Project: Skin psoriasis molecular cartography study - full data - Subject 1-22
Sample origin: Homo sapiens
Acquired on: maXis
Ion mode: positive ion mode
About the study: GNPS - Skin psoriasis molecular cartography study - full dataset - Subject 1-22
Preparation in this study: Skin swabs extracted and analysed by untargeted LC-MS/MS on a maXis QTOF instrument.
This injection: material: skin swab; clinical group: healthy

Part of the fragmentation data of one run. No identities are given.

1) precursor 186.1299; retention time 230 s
75.0233:5%
93.0391:6%
95.0158:6%
121.0675:5%
124.9914:6%
127.0949:13%
145.1058:5%
146.1070:7%
163.1148:100%
164.0029:6%
164.1197:7%
181.1222:23%
182.1349:18%
186.1296:43%

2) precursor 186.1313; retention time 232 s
101.9775:5%
107.0513:6%
115.0561:5%
127.0936:8%
135.0815:7%
146.1070:4%
161.9161:7%
163.1138:100%
180.0135:6%
181.1237:35%
186.1315:91%

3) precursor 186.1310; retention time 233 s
86.0962:3%
93.0341:8%
99.0603:6%
103.0556:5%
127.0879:7%
145.1048:21%
163.1146:100%
164.1171:28%
177.0183:4%
181.1268:41%
181.9437:7%
182.1310:6%
186.1297:59%

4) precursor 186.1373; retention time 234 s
93.0363:11%
94.0390:6%
95.0155:9%
107.0514:7%
114.0386:6%
126.0640:8%
127.0956:18%
134.0114:10%
143.9959:11%
145.1050:11%
147.1073:6%
153.0565:15%
163.1162:100%
164.1177:12%
170.0605:9%
181.1240:55%
181.9546:8%
182.1302:10%

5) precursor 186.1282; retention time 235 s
89.0408:5%
99.0619:9%
117.0684:5%
145.1025:17%
146.1093:9%
147.0840:4%
147.1012:6%
161.9672:7%
163.1149:100%
164.1191:6%
165.1265:4%
181.1271:38%
182.1350:5%
183.0131:4%

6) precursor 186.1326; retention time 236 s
99.0610:5%
103.0535:4%
111.0821:6%
127.0937:5%
145.1059:6%
146.1096:6%
149.1373:4%
163.1153:100%
164.1172:17%
181.1256:21%
183.1282:4%
186.1310:82%

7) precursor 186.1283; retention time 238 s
79.0201:7%
89.0400:4%
99.0608:7%
121.0700:4%
127.0954:9%
135.9426:5%
145.1016:9%
155.0693:7%
163.1149:100%
164.1173:17%
165.1030:6%
169.0873:7%
181.1230:32%
186.1308:82%

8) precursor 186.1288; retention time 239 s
75.0286:9%
79.0218:9%
93.0351:4%
127.0954:8%
145.1104:5%
153.9574:7%
161.9715:5%
163.1159:100%
164.1164:15%
171.0914:4%
181.1289:18%
186.1301:82%

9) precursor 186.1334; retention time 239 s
93.0370:7%
117.0761:6%
123.1151:9%
127.0962:9%
135.0915:6%
145.1009:10%
155.1079:5%
157.1188:7%
163.1150:100%
163.1510:6%
164.1139:11%
166.9570:11%
167.1170:5%
180.0217:5%
181.1283:24%
186.1342:82%

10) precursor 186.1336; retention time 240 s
107.0505:7%
121.0687:9%
127.0921:19%
145.1016:6%
146.1052:8%
163.1165:87%
163.9410:10%
164.1171:18%
175.0284:6%
181.0358:8%
181.1266:33%
182.1325:13%
186.1326:100%

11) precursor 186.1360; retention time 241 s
77.0063:9%
121.0677:8%
123.1126:6%
127.0943:8%
145.0998:13%
146.1041:4%
146.9614:7%
163.1152:100%
164.1123:16%
164.1311:8%
169.1279:6%
181.1248:21%

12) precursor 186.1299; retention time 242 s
97.0459:8%
99.0604:6%
121.0671:6%
123.1148:5%
127.0959:5%
145.1024:14%
146.1068:4%
163.1152:100%
164.1133:7%
181.1191:16%
186.1305:34%

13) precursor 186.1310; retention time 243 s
99.0218:4%
99.0623:4%
107.0500:7%
108.0524:4%
117.0759:5%
121.0653:5%
127.0961:12%
135.9480:4%
139.9818:4%
145.1033:12%
151.0732:3%
163.1139:100%
164.1166:5%
169.0903:3%
181.1266:25%
186.1320:59%

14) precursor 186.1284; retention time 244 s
89.0444:10%
98.0429:7%
99.0613:7%
127.0978:14%
145.1018:19%
146.1149:8%
163.1162:100%
164.1171:29%
165.1163:6%
181.0092:5%
181.1232:49%

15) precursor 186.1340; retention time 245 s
89.0411:7%
94.0389:6%
127.0932:26%
145.1039:25%
162.0163:9%
162.9507:3%
163.1153:100%
164.1183:10%
167.1378:4%
181.1237:30%
181.1591:5%
182.1173:4%
186.1307:73%

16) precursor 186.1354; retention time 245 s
79.0203:8%
83.0820:7%
99.0617:8%
127.0915:4%
128.0963:8%
145.1047:14%
163.1148:100%
163.9574:5%
164.0433:5%
164.1210:15%
181.1244:51%
186.1318:69%

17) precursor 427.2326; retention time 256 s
133.0837:19%
139.0387:21%
159.0827:17%
175.0985:19%
191.0849:23%
196.0730:28%
211.0873:25%
218.1552:17%
223.1245:16%
227.1802:18%
229.0604:26%
235.1515:19%
245.1405:19%
253.1416:17%
268.1243:17%
297.1875:25%
354.1840:21%
427.2366:100%

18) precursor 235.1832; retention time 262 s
86.0950:12%
172.1299:4%
199.1830:4%
210.9590:4%
235.1804:100%

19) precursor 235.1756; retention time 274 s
86.0950:100%
118.0879:30%
180.9887:25%
191.0185:38%
192.9581:27%
217.1048:36%

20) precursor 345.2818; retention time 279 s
226.2164:100%
227.2210:38%
246.2052:7%
293.9564:11%
294.9863:8%
299.0848:9%
304.2664:7%
304.9340:13%
327.1821:4%
333.0481:8%

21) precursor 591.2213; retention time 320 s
129.0892:16%
137.0611:34%
169.0649:15%
173.1206:16%
175.0738:49%
189.0899:44%
190.0937:17%
201.0979:15%
203.1104:18%
204.1114:18%
205.0444:15%
207.0658:15%
247.0624:100%
248.0613:20%
271.0967:16%
327.1601:32%
365.1272:21%
468.1864:14%

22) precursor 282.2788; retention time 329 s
93.0690:100%
177.1268:39%
218.9780:42%
222.0371:53%
243.1316:33%
244.0346:34%
252.2698:69%
264.2607:36%

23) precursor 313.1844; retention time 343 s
92.0567:23%
159.0053:19%
173.1170:17%
220.0958:8%
240.2039:14%
251.2016:6%
266.9982:13%
272.1315:17%
278.2901:17%
293.2132:17%
295.2147:18%
296.1825:12%
296.2895:14%
297.1825:20%
313.1836:100%

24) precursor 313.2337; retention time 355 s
121.1007:94%
216.0673:83%
227.0477:94%
279.2350:100%

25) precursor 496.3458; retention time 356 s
104.1068:43%
105.0990:4%
138.0430:6%
184.0724:100%
185.0743:3%
225.1563:8%
237.2206:3%
243.1583:5%
277.1819:5%
328.1665:4%
353.1542:4%
411.1687:8%
413.1765:4%
413.2306:4%
478.3316:5%
479.3271:6%
480.3280:3%
496.3397:93%

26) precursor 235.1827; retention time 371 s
86.0975:6%
119.0483:11%
235.1815:100%

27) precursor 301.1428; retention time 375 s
127.1113:12%
161.0537:10%
209.1867:10%
233.1597:13%
241.1355:11%
269.0793:12%
301.1449:100%

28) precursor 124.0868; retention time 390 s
123.1198:14%
124.0326:19%
124.0520:5%
124.0873:100%

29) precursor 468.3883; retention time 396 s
99.0387:12%
111.1141:9%
113.1364:9%
133.0864:11%
177.1160:28%
191.1834:9%
209.1213:10%
215.1530:12%
230.1915:11%
257.2422:12%
265.1713:8%
284.1728:11%
301.2837:10%
369.3057:8%
423.3179:9%
451.3644:100%
452.3659:29%
468.3831:86%

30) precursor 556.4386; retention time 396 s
89.0602:17%
113.1279:12%
133.0860:20%
187.1503:12%
193.1271:18%
213.2163:10%
219.1351:10%
221.1387:22%
250.0771:9%
301.2762:10%
327.2119:10%
351.2879:9%
353.2235:8%
361.2462:10%
533.3123:8%
539.4240:37%
540.4122:24%
556.4358:100%
